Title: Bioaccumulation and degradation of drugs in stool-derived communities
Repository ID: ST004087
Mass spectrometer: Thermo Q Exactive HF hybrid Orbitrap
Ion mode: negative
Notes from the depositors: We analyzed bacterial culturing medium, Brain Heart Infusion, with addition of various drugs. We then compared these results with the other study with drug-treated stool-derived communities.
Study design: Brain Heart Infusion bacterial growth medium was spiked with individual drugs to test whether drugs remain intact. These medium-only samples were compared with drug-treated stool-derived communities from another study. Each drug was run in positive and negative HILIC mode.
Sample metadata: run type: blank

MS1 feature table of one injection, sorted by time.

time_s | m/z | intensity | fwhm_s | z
136 | 214.8796 | 2.2e5 | 3 | -
136 | 230.8820 | 1.6e5 | 5 | -
136 | 398.7943 | 1.1e5 | 2 | -
136 | 265.8774 | 9.0e4 | 3 | -
136 | 316.8745 | 6.1e4 | 2 | -
136 | 285.0004 | 5.8e4 | 3 | -
136 | 400.7928 | 4.3e4 | 2 | -
136 | 355.0202 | 4.2e4 | 5 | -
136 | 248.8872 | 1.6e5 | 3 | -
136 | 194.9050 | 7.0e4 | 2 | -
136 | 375.8447 | 5.8e4 | 5 | -
136 | 311.1688 | 3.3e4 | 13 | -
136 | 89.0043 | 3.2e4 | 5 | -
136 | 373.0111 | 2.8e4 | 2 | -
136 | 194.0819 | 2.8e4 | 2 | -
137 | 129.9750 | 5.3e4 | 5 | -
137 | 248.9604 | 4.3e4 | 5 | -
137 | 180.0660 | 3.8e4 | 4 | -
137 | 325.1844 | 2.9e4 | 11 | -
137 | 146.9868 | 2.9e4 | 8 | -
137 | 301.0117 | 2.8e4 | 9 | -
137 | 164.0345 | 2.5e4 | 2 | -
137 | 119.0162 | 2.4e4 | 5 | -
137 | 247.0016 | 2.2e4 | 6 | -
137 | 140.9854 | 2.6e5 | 5 | -
137 | 197.9628 | 1.3e5 | 5 | -
137 | 226.9782 | 8.3e4 | 6 | -
137 | 273.0170 | 5.4e4 | 5 | -
137 | 208.9731 | 5.0e4 | 5 | -
137 | 162.9817 | 4.3e4 | 4 | -
137 | 207.0082 | 4.2e4 | 4 | -
137 | 331.0221 | 3.7e4 | 7 | -
137 | 304.1020 | 3.7e4 | 2 | -
137 | 139.9982 | 3.7e4 | 8 | -
137 | 310.0022 | 3.2e4 | 2 | -
137 | 251.0208 | 3.1e4 | 3 | -
137 | 204.9925 | 2.9e4 | 6 | -
137 | 110.0239 | 2.9e4 | 7 | -
137 | 387.0265 | 2.9e4 | 5 | -
137 | 185.0815 | 2.1e4 | 6 | -
138 | 344.0156 | 2.5e5 | 3 | 1
138 | 187.9414 | 1.7e5 | 5 | -
138 | 422.0322 | 1.5e5 | 2 | -
138 | 333.9868 | 1.4e5 | 2 | -
138 | 517.1605 | 1.1e5 | 2 | -
138 | 335.9839 | 1.0e5 | 2 | -
138 | 232.9316 | 1.0e5 | 3 | -
138 | 207.1074 | 9.3e4 | 2 | -
138 | 286.9510 | 8.9e4 | 3 | -
138 | 266.0728 | 8.6e4 | 2 | -
138 | 549.9574 | 8.2e4 | 2 | -
138 | 72.9922 | 7.7e4 | 18 | -
138 | 176.9975 | 7.6e4 | 17 | -
138 | 127.0005 | 7.4e4 | 4 | -
138 | 353.0380 | 7.0e4 | 2 | -
138 | 412.0032 | 6.5e4 | 2 | -
138 | 229.9370 | 5.0e4 | 3 | -
138 | 175.9808 | 4.2e4 | 3 | -
138 | 175.0014 | 3.8e4 | 8 | -
138 | 344.0891 | 3.7e4 | 2 | -
138 | 157.0250 | 3.5e4 | 3 | -
138 | 152.9963 | 3.4e4 | 10 | -
138 | 439.2176 | 3.3e4 | 2 | -
138 | 217.0128 | 3.1e4 | 4 | -
138 | 235.0034 | 3.0e4 | 3 | -
138 | 353.0246 | 2.9e4 | 3 | -
138 | 108.0447 | 2.7e4 | 11 | -
138 | 171.0068 | 2.5e4 | 2 | -
138 | 135.0056 | 2.1e4 | 3 | -
138 | 292.0755 | 1.2e5 | 2 | -
138 | 352.0490 | 6.5e4 | 2 | -
138 | 194.9882 | 6.4e4 | 7 | -
138 | 130.9918 | 5.4e4 | 9 | -
138 | 200.9981 | 3.6e4 | 3 | -
138 | 539.9287 | 3.5e4 | 2 | -
138 | 241.9104 | 3.4e4 | 9 | -
138 | 371.0343 | 2.9e4 | 2 | -
138 | 249.0191 | 2.8e4 | 4 | -
138 | 297.0369 | 2.6e4 | 3 | -
138 | 118.9299 | 2.6e4 | 3 | -
138 | 173.0814 | 2.5e4 | 4 | -
138 | 169.0865 | 2.4e4 | 2 | -
138 | 127.0393 | 2.4e4 | 5 | -
138 | 125.0048 | 2.2e4 | 4 | -
139 | 274.8901 | 5.6e4 | 5 | -
139 | 319.0388 | 2.4e4 | 4 | -
139 | 122.8933 | 2.3e4 | 7 | -
139 | 414.7685 | 3.8e4 | 9 | -
139 | 488.8079 | 3.2e4 | 3 | -
139 | 183.8478 | 2.3e4 | 4 | -
139 | 156.0295 | 2.3e4 | 3 | -
140 | 135.9703 | 1.0e5 | 16 | -
140 | 276.0176 | 8.0e4 | 8 | -
140 | 95.0242 | 5.4e4 | 11 | -
140 | 153.8993 | 5.3e4 | 8 | -
140 | 308.8639 | 3.7e4 | 7 | -
140 | 288.9468 | 2.5e4 | 2 | -
140 | 174.8281 | 3.0e4 | 5 | -
140 | 265.9887 | 2.9e4 | 2 | -
140 | 173.0925 | 2.4e4 | 4 | -
140 | 160.8773 | 8.0e4 | 6 | -
140 | 162.8750 | 7.5e4 | 6 | -
140 | 289.0119 | 3.5e4 | 14 | -
140 | 236.9990 | 3.5e4 | 10 | -
140 | 332.8490 | 2.6e4 | 9 | -
140 | 173.8677 | 2.3e4 | 3 | -
140 | 379.7815 | 2.2e4 | 2 | -
141 | 398.7945 | 1.2e5 | 8 | -
141 | 190.9320 | 4.8e4 | 2 | -
141 | 375.8156 | 4.0e4 | 7 | -
141 | 364.8721 | 4.0e4 | 6 | -
141 | 134.9138 | 3.9e4 | 8 | -
141 | 454.8290 | 3.7e4 | 10 | -
141 | 168.8865 | 3.0e4 | 6 | -
141 | 150.9150 | 2.9e4 | 4 | -
141 | 112.0032 | 2.6e4 | 12 | -
141 | 225.8971 | 2.5e4 | 3 | -
141 | 476.7375 | 7.2e4 | 5 | -
141 | 124.8849 | 5.8e4 | 6 | -
141 | 94.9162 | 5.0e4 | 13 | -
141 | 239.0664 | 4.9e4 | 2 | -
141 | 488.7659 | 4.8e4 | 8 | -
141 | 328.8274 | 4.4e4 | 7 | -
141 | 348.8176 | 3.4e4 | 6 | -
141 | 462.8045 | 2.9e4 | 4 | -
141 | 474.7602 | 2.3e4 | 7 | -
141 | 92.9191 | 1.5e5 | 12 | -
141 | 341.8359 | 1.0e5 | 10 | -
141 | 385.8450 | 9.7e4 | 8 | -
141 | 307.8564 | 9.0e4 | 7 | -
141 | 178.9038 | 8.8e4 | 8 | -
141 | 249.0952 | 7.8e4 | 2 | -
141 | 145.9410 | 7.3e4 | 12 | -
141 | 334.8636 | 7.2e4 | 4 | -
141 | 484.7710 | 3.0e4 | 6 | -
141 | 318.7982 | 2.8e4 | 4 | -
141 | 379.8105 | 2.5e4 | 6 | -
141 | 159.8781 | 2.4e4 | 4 | -
141 | 145.8615 | 2.2e4 | 2 | -
142 | 197.8894 | 2.2e5 | 10 | -
142 | 326.8302 | 1.4e5 | 7 | -
142 | 374.8171 | 6.6e4 | 7 | -
142 | 216.8767 | 6.5e4 | 8 | -
142 | 199.8865 | 6.2e4 | 7 | -
142 | 586.6913 | 4.3e4 | 5 | -
142 | 380.8090 | 4.0e4 | 6 | -
142 | 478.7354 | 3.7e4 | 8 | -
142 | 335.8620 | 3.6e4 | 9 | -
142 | 194.0819 | 2.4e4 | 6 | -
142 | 219.8452 | 2.2e4 | 4 | -
142 | 502.7613 | 9.1e4 | 6 | -
142 | 84.0082 | 5.4e4 | 5 | -
142 | 271.0213 | 3.4e4 | 12 | -
142 | 324.8347 | 2.2e4 | 2 | -
142 | 220.9876 | 6.2e4 | 5 | -
142 | 138.9868 | 4.6e4 | 15 | -
142 | 328.8116 | 4.4e4 | 9 | -
142 | 400.7919 | 3.7e4 | 8 | -
142 | 145.9300 | 2.8e4 | 12 | -
142 | 508.7089 | 2.6e4 | 3 | -
142 | 335.0339 | 2.1e4 | 3 | -
143 | 486.7666 | 2.0e5 | 6 | 1
143 | 338.8406 | 1.0e5 | 6 | -
143 | 192.9325 | 5.4e4 | 8 | -
143 | 342.8354 | 4.4e4 | 11 | -
143 | 472.7608 | 4.0e4 | 6 | -
143 | 355.0201 | 3.2e4 | 5 | -
143 | 178.8835 | 2.9e4 | 9 | -
143 | 385.8330 | 2.8e4 | 9 | -
143 | 410.7821 | 2.8e4 | 3 | -
143 | 152.9038 | 2.3e4 | 4 | -
143 | 294.8304 | 2.2e4 | 5 | -
143 | 144.9426 | 2.0e5 | 14 | -
143 | 384.8462 | 1.9e5 | 8 | -
143 | 378.8098 | 1.6e5 | 7 | -
143 | 332.8044 | 1.0e5 | 7 | -
143 | 482.7897 | 8.6e4 | 7 | -
143 | 390.8374 | 7.2e4 | 6 | -
143 | 191.9279 | 7.0e4 | 12 | -
143 | 484.7900 | 5.0e4 | 5 | -
143 | 409.8243 | 4.5e4 | 10 | -
143 | 492.7321 | 4.0e4 | 5 | -
143 | 337.8611 | 3.8e4 | 6 | -
143 | 148.9421 | 3.3e4 | 9 | -
143 | 262.0020 | 3.2e4 | 7 | -
143 | 224.9084 | 2.9e4 | 5 | -
143 | 535.7403 | 2.7e4 | 2 | -
143 | 353.8487 | 2.7e4 | 3 | -
143 | 407.8267 | 2.6e4 | 3 | -
143 | 205.0088 | 2.5e4 | 4 | -
143 | 227.1400 | 2.2e4 | 7 | -
143 | 310.8577 | 2.2e4 | 3 | -
144 | 358.8466 | 1.5e5 | 7 | -
144 | 424.7973 | 8.0e4 | 9 | -
144 | 147.9384 | 7.2e4 | 8 | -
144 | 122.9747 | 6.2e4 | 16 | -
144 | 338.8591 | 6.1e4 | 7 | -
144 | 163.9282 | 5.5e4 | 8 | -
144 | 406.8278 | 3.5e4 | 10 | -
144 | 242.9000 | 3.2e4 | 6 | -
